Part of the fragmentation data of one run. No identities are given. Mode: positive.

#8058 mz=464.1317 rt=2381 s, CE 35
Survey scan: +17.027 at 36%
164.990 <7>, 192.054 <7>, 192.998 <20>,
194.018 <28>, 195.066 <35>, 207.047 <20>,
208.125 <26>, 209.156 <100>, 210.163 <12>,
211.050 <13>, 227.168 <19>, 234.088 <9>,
292.250 <6>, 315.332 <7>, 323.168 <7>,
355.892 <16>, 371.191 <19>, 371.915 <14>,
383.425 <16>, 391.944 <7>, 409.274 <10>,
415.281 <12>, 417.414 <11>, 418.107 <9>,
419.371 <16>, 421.143 <26>, 422.941 <37>,
423.681 <11>, 425.855 <6>, 427.465 <9>,
440.490 <8>, 441.803 <8>, 446.340 <42>,
448.872 <14>, 449.506 <19>, 454.547 <10>

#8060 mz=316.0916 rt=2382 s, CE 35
105.973 <4>, 118.006 <4>, 136.112 <5>,
143.124 <4>, 151.159 <7>, 152.180 <9>,
160.803 <9>, 172.058 <7>, 206.228 <14>,
211.201 <4>, 214.939 <4>, 234.143 <5>,
238.183 <6>, 250.116 <14>, 260.218 <7>,
260.940 <91>, 265.293 <4>, 271.301 <22>,
272.137 <4>, 273.045 <43>, 275.147 <18>,
278.850 <22>, 280.238 <43>, 286.100 <22>,
288.084 <15>, 289.052 <37>, 289.929 <9>,
296.084 <4>, 297.212 <44>, 298.239 <100>,
300.036 <26>, 300.896 <29>, 302.308 <7>,
306.297 <4>, 306.919 <23>, 308.002 <5>

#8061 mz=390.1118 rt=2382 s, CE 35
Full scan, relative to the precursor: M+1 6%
149.116 <9>, 164.196 <13>, 164.958 <6>,
177.992 <6>, 208.194 <6>, 249.177 <7>,
250.965 <7>, 271.962 <6>, 277.160 <12>,
279.284 <17>, 289.104 <8>, 292.268 <9>,
297.262 <27>, 298.185 <44>, 301.048 <6>,
308.016 <100>, 315.250 <6>, 316.265 <6>,
322.156 <62>, 333.157 <9>, 335.100 <13>,
342.328 <10>, 343.122 <20>, 344.190 <28>,
345.369 <6>, 346.219 <12>, 349.171 <40>,
349.830 <6>, 351.952 <9>, 354.193 <9>,
358.707 <77>, 359.710 <12>, 371.212 <40>,
372.272 <97>, 380.962 <16>, 381.789 <10>

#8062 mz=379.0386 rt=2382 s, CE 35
309.999 <33>, 310.982 <100>

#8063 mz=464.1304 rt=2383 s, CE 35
193.212 <36>, 194.096 <51>, 195.127 <100>,
196.236 <14>, 207.160 <8>, 208.047 <19>,
209.146 <93>, 212.094 <16>, 213.095 <23>,
227.190 <9>, 240.248 <8>, 298.246 <9>,
324.975 <8>, 331.296 <13>, 335.401 <13>,
339.059 <10>, 350.360 <11>, 364.336 <11>,
365.264 <10>, 366.886 <17>, 372.096 <16>,
377.803 <18>, 400.095 <24>, 404.142 <16>,
408.745 <16>, 418.484 <34>, 422.898 <23>,
428.018 <55>, 434.191 <8>, 434.824 <9>,
435.911 <18>, 440.998 <11>, 445.494 <62>,
446.130 <59>, 448.502 <42>, 455.459 <44>

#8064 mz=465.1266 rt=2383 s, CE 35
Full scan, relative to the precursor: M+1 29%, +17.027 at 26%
178.811 <16>, 193.008 <8>, 194.051 <12>,
195.089 <26>, 196.154 <12>, 197.230 <8>,
209.113 <34>, 211.190 <9>, 212.055 <18>,
223.268 <23>, 283.228 <18>, 298.941 <16>,
337.257 <16>, 364.914 <15>, 371.340 <20>,
372.981 <8>, 374.920 <14>, 399.879 <10>,
408.814 <19>, 414.927 <14>, 419.472 <11>,
420.859 <10>, 422.946 <9>, 423.890 <67>,
425.266 <14>, 427.164 <18>, 433.144 <9>,
434.456 <21>, 436.465 <8>, 439.931 <10>,
441.670 <25>, 446.417 <83>, 447.256 <100>,
449.349 <28>, 456.029 <27>, 462.691 <15>

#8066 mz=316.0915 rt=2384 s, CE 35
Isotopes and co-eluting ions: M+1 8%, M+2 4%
119.000 <6>, 143.135 <8>, 160.863 <11>,
176.051 <19>, 177.192 <18>, 198.995 <14>,
203.261 <12>, 217.182 <9>, 231.228 <6>,
241.997 <7>, 250.266 <7>, 251.741 <17>,
253.229 <6>, 259.929 <8>, 261.100 <100>,
265.080 <6>, 272.305 <12>, 273.150 <37>,
275.190 <11>, 278.920 <13>, 280.286 <22>,
283.242 <27>, 284.335 <20>, 285.138 <13>,
286.224 <15>, 288.255 <17>, 290.017 <15>,
291.978 <9>, 293.286 <38>, 297.301 <42>,
298.128 <75>, 299.161 <27>, 300.155 <24>,
301.194 <26>, 307.130 <12>, 307.769 <11>

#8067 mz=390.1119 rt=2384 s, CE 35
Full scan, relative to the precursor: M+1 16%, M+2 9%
149.004 <9>, 163.968 <7>, 165.104 <5>,
167.079 <5>, 194.125 <5>, 208.215 <6>,
217.212 <4>, 251.104 <4>, 257.003 <5>,
282.145 <11>, 289.004 <3>, 291.244 <5>,
296.961 <23>, 297.948 <100>, 307.996 <71>,
308.913 <6>, 318.930 <3>, 322.114 <22>,
333.153 <3>, 334.385 <4>, 335.200 <9>,
341.139 <8>, 342.660 <9>, 343.298 <6>,
344.165 <16>, 349.216 <6>, 352.918 <4>,
353.651 <5>, 358.755 <57>, 359.367 <4>,
362.856 <7>, 366.967 <11>, 372.417 <72>,
375.095 <10>, 380.686 <8>, 381.330 <4>

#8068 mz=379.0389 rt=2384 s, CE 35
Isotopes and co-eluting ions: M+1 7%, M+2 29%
310.133 <41>, 311.019 <100>

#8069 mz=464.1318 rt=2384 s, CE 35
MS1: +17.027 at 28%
167.182 <7>, 193.026 <34>, 194.155 <40>,
195.073 <100>, 197.254 <7>, 207.082 <15>,
208.140 <21>, 209.137 <51>, 209.940 <11>,
212.258 <7>, 213.075 <8>, 227.000 <13>,
228.767 <7>, 242.916 <7>, 265.018 <7>,
278.976 <8>, 374.313 <11>, 380.942 <7>,
383.933 <10>, 408.052 <14>, 409.020 <11>,
414.291 <12>, 417.271 <12>, 418.224 <14>,
418.899 <11>, 420.981 <9>, 421.847 <12>,
422.875 <16>, 428.262 <19>, 436.398 <9>,
445.432 <34>, 446.150 <82>, 448.259 <7>,
448.995 <17>, 455.282 <7>, 456.192 <18>

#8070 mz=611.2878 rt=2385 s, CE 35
195.063 <13>, 196.170 <7>, 236.174 <7>,
237.288 <3>, 365.238 <6>, 366.236 <13>,
367.282 <3>, 368.237 <5>, 369.256 <8>,
397.206 <43>, 398.257 <100>, 399.282 <14>,
434.230 <3>, 435.188 <4>, 436.248 <9>,
437.122 <11>, 438.180 <2>, 448.128 <41>,
449.182 <95>, 450.173 <20>, 577.624 <3>,
578.301 <29>, 579.310 <8>, 592.231 <4>,
593.244 <5>

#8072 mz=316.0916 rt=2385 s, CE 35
94.019 <7>, 102.009 <3>, 132.940 <3>,
145.164 <3>, 162.175 <3>, 177.139 <10>,
190.025 <3>, 203.865 <4>, 205.984 <4>,
206.848 <3>, 208.144 <6>, 222.920 <2>,
224.954 <3>, 229.176 <4>, 232.892 <4>,
234.183 <3>, 258.970 <11>, 261.062 <100>,
269.216 <3>, 270.120 <6>, 271.078 <5>,
271.959 <7>, 273.017 <37>, 274.246 <8>,
274.986 <8>, 279.189 <10>, 280.337 <3>,
286.107 <4>, 287.319 <18>, 288.176 <9>,
290.713 <5>, 295.127 <16>, 297.150 <33>,
298.182 <67>, 299.224 <7>, 301.113 <22>

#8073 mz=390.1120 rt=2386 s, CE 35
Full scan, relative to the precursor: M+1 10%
151.123 <11>, 164.133 <13>, 217.105 <12>,
235.230 <6>, 250.080 <7>, 262.115 <6>,
275.041 <8>, 281.937 <7>, 298.182 <10>,
305.008 <8>, 307.956 <100>, 312.259 <22>,
321.345 <6>, 322.021 <35>, 329.372 <9>,
331.082 <6>, 333.897 <10>, 342.342 <10>,
343.135 <12>, 343.863 <21>, 345.846 <23>,
347.878 <9>, 349.124 <25>, 353.180 <15>,
354.039 <18>, 359.335 <7>, 362.088 <9>,
362.949 <11>, 370.705 <8>, 371.412 <35>,
372.329 <69>, 375.161 <34>, 376.065 <40>,
378.236 <15>, 381.118 <21>, 383.200 <11>

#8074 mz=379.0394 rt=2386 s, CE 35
309.977 <32>, 310.950 <100>

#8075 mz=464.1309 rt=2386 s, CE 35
181.090 <9>, 193.081 <29>, 195.171 <100>,
196.234 <8>, 198.162 <8>, 208.050 <20>,
209.048 <46>, 211.202 <9>, 227.166 <12>,
308.171 <8>, 324.303 <7>, 337.277 <15>,
341.126 <6>, 345.397 <6>, 354.150 <11>,
372.341 <7>, 373.870 <9>, 378.266 <8>,
381.343 <9>, 382.439 <12>, 400.094 <6>,
404.031 <7>, 418.192 <10>, 421.273 <7>,
422.893 <26>, 428.008 <13>, 435.168 <7>,
440.392 <47>, 441.493 <11>, 444.015 <19>,
445.378 <66>, 446.166 <44>, 447.887 <9>,
448.837 <13>, 454.527 <25>, 455.179 <19>

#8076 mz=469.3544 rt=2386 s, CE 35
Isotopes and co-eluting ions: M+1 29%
216.026 <4>, 285.046 <2>, 287.208 <3>,
330.827 <3>, 333.304 <2>, 337.370 <3>,
352.847 <3>, 353.951 <3>, 355.173 <26>,
356.124 <7>, 357.142 <4>, 368.098 <5>,
374.670 <7>, 379.304 <2>, 379.936 <3>,
382.122 <4>, 395.098 <3>, 396.782 <3>,
409.241 <3>, 412.875 <9>, 414.169 <5>,
421.265 <2>, 423.085 <12>, 424.939 <69>,
425.868 <37>, 428.066 <39>, 433.209 <6>,
437.103 <5>, 438.477 <4>, 442.202 <4>,
451.188 <28>, 452.844 <100>, 453.984 <44>,
454.978 <5>, 461.148 <3>, 465.484 <5>

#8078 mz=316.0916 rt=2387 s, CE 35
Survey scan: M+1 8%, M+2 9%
120.964 <3>, 131.056 <9>, 135.101 <17>,
146.006 <5>, 152.001 <3>, 159.049 <3>,
172.033 <13>, 177.095 <19>, 178.015 <8>,
187.984 <4>, 221.043 <3>, 232.182 <3>,
237.146 <4>, 238.899 <16>, 245.808 <35>,
251.175 <9>, 252.219 <14>, 261.094 <100>,
265.124 <5>, 270.014 <12>, 271.282 <12>,
273.096 <80>, 275.145 <20>, 277.045 <13>,
279.066 <14>, 287.044 <13>, 288.223 <17>,
293.114 <17>, 295.093 <12>, 297.277 <59>,
298.284 <30>, 299.187 <27>, 300.357 <20>,
307.364 <8>, 311.028 <4>, 313.096 <12>

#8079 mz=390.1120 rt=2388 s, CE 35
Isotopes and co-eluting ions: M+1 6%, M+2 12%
151.004 <8>, 162.064 <6>, 165.998 <6>,
178.212 <4>, 205.867 <6>, 212.796 <5>,
220.274 <7>, 227.110 <6>, 298.186 <11>,
306.278 <4>, 308.004 <100>, 318.388 <4>,
320.300 <4>, 322.047 <13>, 323.384 <5>,
324.361 <5>, 327.281 <16>, 330.875 <12>,
334.223 <9>, 343.389 <10>, 344.400 <4>,
346.079 <21>, 348.417 <6>, 349.184 <14>,
354.371 <5>, 355.104 <6>, 360.396 <7>,
363.677 <4>, 367.176 <12>, 368.044 <4>,
371.278 <44>, 372.347 <40>, 374.867 <32>,
375.897 <16>, 381.261 <14>, 382.071 <6>

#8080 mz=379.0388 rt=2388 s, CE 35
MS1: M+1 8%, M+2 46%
309.965 <33>, 310.951 <100>

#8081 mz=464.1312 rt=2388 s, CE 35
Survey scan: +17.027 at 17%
193.036 <57>, 194.155 <67>, 195.061 <100>,
196.124 <27>, 207.904 <37>, 209.052 <90>,
210.055 <49>, 227.155 <12>, 235.993 <12>,
250.888 <11>, 268.057 <24>, 269.147 <29>,
282.154 <9>, 297.020 <16>, 305.747 <10>,
371.925 <9>, 374.105 <10>, 383.089 <27>,
393.877 <11>, 405.254 <15>, 406.743 <20>,
409.110 <9>, 417.178 <9>, 418.147 <19>,
421.026 <12>, 422.901 <15>, 427.485 <23>,
434.729 <10>, 440.497 <15>, 443.294 <23>,
445.194 <24>, 446.310 <74>, 447.287 <19>,
448.090 <24>, 448.947 <17>, 459.465 <9>

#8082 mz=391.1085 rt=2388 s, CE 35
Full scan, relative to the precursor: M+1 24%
165.174 <26>, 257.131 <12>, 262.953 <16>,
266.949 <11>, 269.987 <9>, 275.248 <11>,
277.087 <10>, 287.740 <19>, 290.190 <11>,
300.305 <15>, 301.000 <10>, 303.283 <18>,
306.155 <12>, 307.874 <15>, 309.023 <27>,
310.257 <20>, 319.260 <12>, 323.066 <19>,
328.071 <17>, 329.248 <17>, 333.122 <20>,
341.193 <25>, 344.823 <13>, 347.929 <12>,
350.013 <17>, 353.294 <19>, 355.361 <43>,
356.331 <10>, 359.116 <22>, 360.089 <9>,
364.093 <13>, 372.001 <34>, 373.132 <95>,
374.965 <81>, 376.043 <100>, 381.713 <32>

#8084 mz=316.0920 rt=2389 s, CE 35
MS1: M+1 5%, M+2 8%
148.180 <8>, 151.087 <6>, 152.000 <4>,
161.072 <4>, 162.012 <6>, 204.200 <4>,
206.064 <7>, 213.205 <4>, 216.153 <12>,
218.974 <9>, 232.254 <5>, 236.170 <9>,
237.246 <4>, 238.019 <7>, 251.965 <7>,
255.319 <5>, 256.323 <4>, 259.052 <6>,
260.052 <6>, 261.116 <100>, 270.124 <20>,
273.087 <49>, 274.131 <26>, 275.116 <20>,
279.173 <16>, 280.914 <16>, 283.130 <5>,
284.242 <4>, 287.877 <22>, 293.288 <21>,
295.743 <4>, 298.347 <19>, 300.323 <6>,
303.284 <9>, 307.292 <25>, 309.019 <6>

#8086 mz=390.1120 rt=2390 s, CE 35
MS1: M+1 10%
122.057 <8>, 163.826 <20>, 165.095 <73>,
180.106 <7>, 219.243 <7>, 250.939 <13>,
263.982 <8>, 274.119 <10>, 287.933 <20>,
293.764 <8>, 297.208 <12>, 298.333 <36>,
307.373 <25>, 308.072 <100>, 322.010 <12>,
333.344 <19>, 335.086 <15>, 336.021 <7>,
337.012 <10>, 345.413 <14>, 346.027 <20>,
347.077 <15>, 348.921 <77>, 358.935 <14>,
360.045 <7>, 361.872 <29>, 364.969 <7>,
367.092 <9>, 369.332 <15>, 371.217 <27>,
372.290 <81>, 373.666 <10>, 375.069 <37>,
375.983 <29>, 382.195 <30>, 388.077 <13>

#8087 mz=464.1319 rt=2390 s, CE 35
193.021 <44>, 195.137 <100>, 197.193 <12>,
208.240 <34>, 209.087 <95>, 209.975 <22>,
211.143 <20>, 215.072 <11>, 251.112 <13>,
269.174 <16>, 281.106 <22>, 290.995 <10>,
298.000 <9>, 301.153 <11>, 342.374 <7>,
350.202 <11>, 363.021 <7>, 374.265 <7>,
382.288 <13>, 404.304 <16>, 405.289 <14>,
416.003 <27>, 418.079 <31>, 419.221 <9>,
422.894 <20>, 428.312 <8>, 430.057 <9>,
434.160 <17>, 435.976 <19>, 443.819 <42>,
445.367 <60>, 446.303 <48>, 448.085 <11>,
449.239 <26>, 454.938 <25>, 455.804 <16>

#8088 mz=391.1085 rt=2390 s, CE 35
164.015 <24>, 206.928 <17>, 210.129 <10>,
252.227 <12>, 279.156 <11>, 289.222 <20>,
295.045 <14>, 298.158 <18>, 299.108 <18>,
303.030 <19>, 305.024 <16>, 309.045 <31>,
323.103 <22>, 331.231 <14>, 332.974 <13>,
334.909 <10>, 336.067 <12>, 341.405 <33>,
345.101 <16>, 346.320 <13>, 347.283 <11>,
348.213 <27>, 349.089 <12>, 350.005 <47>,
355.007 <15>, 358.992 <31>, 363.157 <14>,
364.091 <22>, 365.991 <10>, 367.361 <13>,
372.307 <75>, 373.251 <100>, 374.206 <20>,
375.022 <19>, 376.000 <32>, 381.755 <32>

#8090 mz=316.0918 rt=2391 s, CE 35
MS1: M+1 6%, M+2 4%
130.847 <3>, 133.134 <11>, 151.087 <6>,
159.040 <6>, 177.156 <3>, 183.067 <3>,
197.233 <3>, 204.066 <5>, 207.990 <10>,
217.133 <10>, 222.088 <10>, 224.065 <6>,
240.226 <2>, 244.927 <3>, 245.834 <10>,
250.075 <21>, 250.975 <8>, 252.179 <9>,
255.054 <6>, 258.114 <2>, 258.883 <3>,
261.048 <100>, 261.789 <3>, 273.158 <19>,
274.164 <15>, 275.275 <13>, 280.096 <13>,
281.212 <4>, 284.235 <6>, 287.975 <58>,
297.325 <25>, 298.121 <15>, 299.074 <2>,
300.323 <8>, 300.993 <12>, 308.871 <4>

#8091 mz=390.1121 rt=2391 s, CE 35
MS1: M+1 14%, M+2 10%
164.044 <4>, 178.203 <4>, 203.167 <7>,
208.230 <6>, 217.034 <6>, 231.006 <5>,
251.255 <12>, 270.034 <4>, 274.147 <4>,
278.189 <7>, 279.191 <8>, 284.278 <11>,
296.761 <13>, 302.023 <6>, 305.265 <6>,
306.727 <5>, 308.000 <71>, 309.230 <7>,
322.165 <18>, 330.374 <21>, 331.218 <4>,
333.224 <6>, 335.039 <7>, 344.341 <5>,
346.144 <17>, 349.157 <40>, 353.376 <18>,
362.971 <9>, 366.952 <14>, 369.246 <6>,
371.414 <33>, 372.320 <100>, 375.025 <10>,
376.088 <11>, 381.763 <9>, 387.142 <11>

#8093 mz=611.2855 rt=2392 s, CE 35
195.113 <13>, 196.063 <7>, 224.264 <2>,
236.152 <5>, 237.169 <4>, 349.264 <2>,
365.256 <5>, 366.236 <13>, 367.217 <4>,
368.213 <6>, 369.145 <10>, 397.236 <42>,
398.236 <96>, 399.206 <16>, 405.277 <2>,
435.340 <2>, 436.234 <7>, 437.259 <12>,
448.221 <39>, 449.201 <100>, 450.275 <17>,
578.233 <30>, 579.247 <9>, 592.422 <3>,
593.352 <4>

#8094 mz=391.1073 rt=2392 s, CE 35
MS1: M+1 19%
139.081 <9>, 148.885 <15>, 164.000 <27>,
165.021 <24>, 220.824 <10>, 261.135 <13>,
263.242 <9>, 288.981 <10>, 322.362 <15>,
331.368 <23>, 332.974 <11>, 334.099 <10>,
335.172 <10>, 338.048 <9>, 341.357 <68>,
345.407 <18>, 346.903 <29>, 350.410 <10>,
352.004 <9>, 353.302 <35>, 354.225 <13>,
355.025 <51>, 358.895 <18>, 362.401 <36>,
363.706 <31>, 365.828 <23>, 367.705 <9>,
372.312 <100>, 373.307 <95>, 374.976 <54>,
376.132 <54>, 377.199 <26>, 380.004 <28>,
382.326 <11>, 382.956 <19>, 386.880 <15>

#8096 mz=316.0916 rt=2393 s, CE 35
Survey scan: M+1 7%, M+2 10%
133.167 <5>, 157.195 <5>, 162.089 <14>,
173.216 <22>, 174.198 <7>, 176.215 <15>,
195.222 <5>, 199.928 <27>, 205.101 <5>,
207.261 <3>, 209.018 <5>, 219.966 <3>,
230.937 <3>, 249.043 <31>, 253.119 <4>,
255.153 <5>, 260.949 <99>, 264.872 <3>,
269.329 <5>, 270.189 <19>, 273.020 <36>,
275.045 <16>, 279.116 <29>, 279.948 <7>,
287.237 <67>, 288.208 <14>, 290.966 <3>,
293.335 <58>, 295.248 <17>, 297.756 <100>,
299.309 <5>, 300.167 <21>, 301.319 <30>,
302.176 <16>, 307.090 <46>, 312.956 <3>

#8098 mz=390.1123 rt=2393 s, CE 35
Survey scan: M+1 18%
133.965 <3>, 165.076 <14>, 167.054 <8>,
264.290 <7>, 265.788 <6>, 277.991 <5>,
282.058 <14>, 294.199 <5>, 296.930 <24>,
297.912 <65>, 305.193 <7>, 307.967 <100>,
322.018 <26>, 332.300 <4>, 333.269 <4>,
334.262 <8>, 335.958 <5>, 336.825 <5>,
338.202 <4>, 342.986 <13>, 344.296 <14>,
346.096 <7>, 347.044 <4>, 349.221 <10>,
354.363 <10>, 356.776 <4>, 361.242 <8>,
362.129 <8>, 368.009 <7>, 371.717 <73>,
374.246 <5>, 375.118 <19>, 375.978 <12>,
381.306 <49>, 382.048 <10>, 386.987 <7>

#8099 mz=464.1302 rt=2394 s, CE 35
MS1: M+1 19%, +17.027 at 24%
132.821 <6>, 193.100 <39>, 194.140 <21>,
194.998 <83>, 196.106 <12>, 207.109 <32>,
208.071 <26>, 209.180 <100>, 211.102 <14>,
212.926 <16>, 226.222 <14>, 236.188 <7>,
290.304 <16>, 292.094 <21>, 365.057 <8>,
371.308 <7>, 371.965 <6>, 374.221 <16>,
379.172 <5>, 400.878 <8>, 402.845 <12>,
415.432 <7>, 418.121 <10>, 419.177 <9>,
420.246 <8>, 421.300 <7>, 422.836 <40>,
434.233 <17>, 436.683 <19>, 445.430 <54>,
446.375 <54>, 448.955 <19>, 450.859 <7>,
455.165 <28>, 456.454 <6>, 459.792 <10>

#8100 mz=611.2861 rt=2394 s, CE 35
174.143 <3>, 195.077 <13>, 196.120 <7>,
236.094 <5>, 237.167 <4>, 338.263 <2>,
365.372 <7>, 366.320 <11>, 367.196 <4>,
368.260 <6>, 369.211 <9>, 397.263 <52>,
398.288 <100>, 399.272 <22>, 405.209 <2>,
435.236 <3>, 436.125 <7>, 437.196 <13>,
438.253 <3>, 448.226 <46>, 449.233 <100>,
450.284 <25>, 561.242 <2>, 577.565 <3>,
578.302 <33>, 579.266 <11>, 592.219 <2>,
593.253 <6>

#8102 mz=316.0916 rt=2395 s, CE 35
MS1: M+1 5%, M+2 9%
93.110 <5>, 120.026 <9>, 132.036 <18>,
132.850 <12>, 144.151 <5>, 151.924 <16>,
157.973 <9>, 177.167 <9>, 190.125 <5>,
202.146 <7>, 203.998 <11>, 208.255 <5>,
222.039 <7>, 245.141 <37>, 249.757 <7>,
254.952 <8>, 259.244 <10>, 261.043 <100>,
263.127 <12>, 268.148 <20>, 269.300 <6>,
271.965 <5>, 273.003 <23>, 274.101 <21>,
274.962 <19>, 279.067 <10>, 279.760 <10>,
281.244 <5>, 286.134 <8>, 288.217 <56>,
296.060 <12>, 298.253 <73>, 299.148 <7>,
301.110 <26>, 306.187 <25>, 310.353 <18>

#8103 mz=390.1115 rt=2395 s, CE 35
121.967 <7>, 164.118 <12>, 168.031 <5>,
185.122 <5>, 194.013 <7>, 249.119 <7>,
261.142 <11>, 283.050 <7>, 293.202 <6>,
297.687 <21>, 298.369 <7>, 308.077 <100>,
315.344 <6>, 321.968 <44>, 323.298 <5>,
333.055 <10>, 333.970 <5>, 335.121 <7>,
336.076 <7>, 337.250 <7>, 342.245 <5>,
342.921 <23>, 344.280 <10>, 345.801 <23>,
347.116 <15>, 349.149 <55>, 353.075 <13>,
358.251 <7>, 358.983 <5>, 366.784 <17>,
371.302 <51>, 372.291 <73>, 375.177 <11>,
379.048 <8>, 383.046 <7>, 387.765 <11>

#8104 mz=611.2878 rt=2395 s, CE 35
195.056 <14>, 196.078 <5>, 236.237 <6>,
237.212 <5>, 337.168 <2>, 349.276 <3>,
365.279 <5>, 366.261 <13>, 367.278 <5>,
368.219 <7>, 369.152 <10>, 370.213 <2>,
381.237 <3>, 397.244 <40>, 398.220 <92>,
399.158 <23>, 414.311 <3>, 435.134 <3>,
436.260 <7>, 437.253 <15>, 438.313 <2>,
448.257 <41>, 449.257 <100>, 450.230 <26>,
561.333 <2>, 578.160 <30>, 579.320 <13>,
592.310 <3>, 593.234 <7>, 594.240 <2>

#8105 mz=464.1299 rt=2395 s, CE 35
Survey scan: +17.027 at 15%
178.960 <5>, 180.043 <5>, 186.127 <5>,
193.115 <7>, 194.180 <36>, 195.174 <100>,
196.104 <12>, 207.114 <6>, 208.260 <43>,
209.125 <63>, 209.981 <14>, 226.885 <5>,
228.104 <7>, 269.204 <7>, 279.086 <6>,
313.808 <6>, 316.926 <11>, 362.376 <6>,
363.388 <5>, 371.779 <5>, 378.824 <6>,
395.799 <7>, 404.994 <5>, 406.477 <6>,
409.340 <5>, 417.769 <16>, 419.430 <16>,
422.818 <13>, 436.368 <13>, 437.006 <18>,
439.061 <7>, 442.026 <10>, 446.468 <33>,
449.086 <14>, 450.544 <5>, 460.921 <6>

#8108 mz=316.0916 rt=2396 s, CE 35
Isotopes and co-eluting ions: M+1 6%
113.074 <4>, 146.924 <7>, 150.894 <6>,
162.947 <6>, 176.223 <5>, 186.205 <4>,
190.204 <5>, 201.137 <3>, 203.882 <3>,
209.050 <7>, 218.114 <12>, 219.229 <7>,
234.220 <3>, 247.217 <3>, 249.177 <8>,
252.104 <7>, 255.284 <19>, 257.284 <5>,
259.286 <4>, 261.108 <100>, 262.016 <14>,
269.721 <12>, 270.999 <9>, 272.224 <11>,
274.760 <10>, 276.960 <11>, 279.229 <13>,
280.168 <4>, 283.169 <5>, 288.140 <65>,
297.348 <51>, 300.376 <21>, 301.278 <15>,
303.953 <5>, 304.753 <7>, 306.250 <3>

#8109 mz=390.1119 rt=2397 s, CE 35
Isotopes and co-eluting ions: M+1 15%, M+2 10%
137.134 <5>, 164.141 <19>, 165.161 <17>,
177.875 <6>, 206.006 <4>, 217.116 <7>,
222.059 <8>, 224.860 <5>, 249.249 <5>,
256.033 <7>, 282.937 <5>, 297.861 <17>,
308.118 <100>, 314.207 <6>, 317.271 <4>,
322.090 <9>, 332.875 <20>, 333.908 <6>,
338.737 <14>, 341.371 <4>, 344.219 <26>,
346.003 <15>, 349.184 <64>, 354.240 <8>,
357.225 <4>, 361.445 <10>, 362.781 <19>,
366.951 <18>, 371.111 <10>, 372.247 <78>,
374.182 <11>, 374.863 <11>, 375.989 <21>,
381.668 <9>, 383.139 <4>, 386.921 <8>

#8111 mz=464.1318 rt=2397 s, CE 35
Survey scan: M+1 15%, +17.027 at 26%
193.210 <21>, 194.031 <29>, 195.068 <100>,
196.053 <8>, 209.177 <84>, 210.151 <12>,
213.085 <9>, 235.185 <7>, 243.153 <11>,
268.069 <6>, 271.854 <9>, 282.120 <6>,
296.928 <15>, 312.171 <7>, 338.099 <9>,
348.027 <14>, 363.001 <8>, 383.434 <13>,
407.178 <9>, 408.168 <7>, 411.135 <7>,
417.897 <5>, 420.872 <7>, 422.974 <33>,
425.385 <6>, 428.195 <6>, 433.343 <6>,
436.406 <8>, 444.502 <17>, 446.315 <38>,
447.202 <6>, 448.084 <15>, 449.135 <10>,
454.393 <25>, 455.424 <7>, 456.926 <16>

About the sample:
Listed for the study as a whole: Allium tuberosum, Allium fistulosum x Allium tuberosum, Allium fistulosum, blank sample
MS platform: LTQ-FT (Thermo Fisher Scientific)
Run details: organism: Allium fistulosum; tissue: leaf; cultivar: Nissatonegi
Study: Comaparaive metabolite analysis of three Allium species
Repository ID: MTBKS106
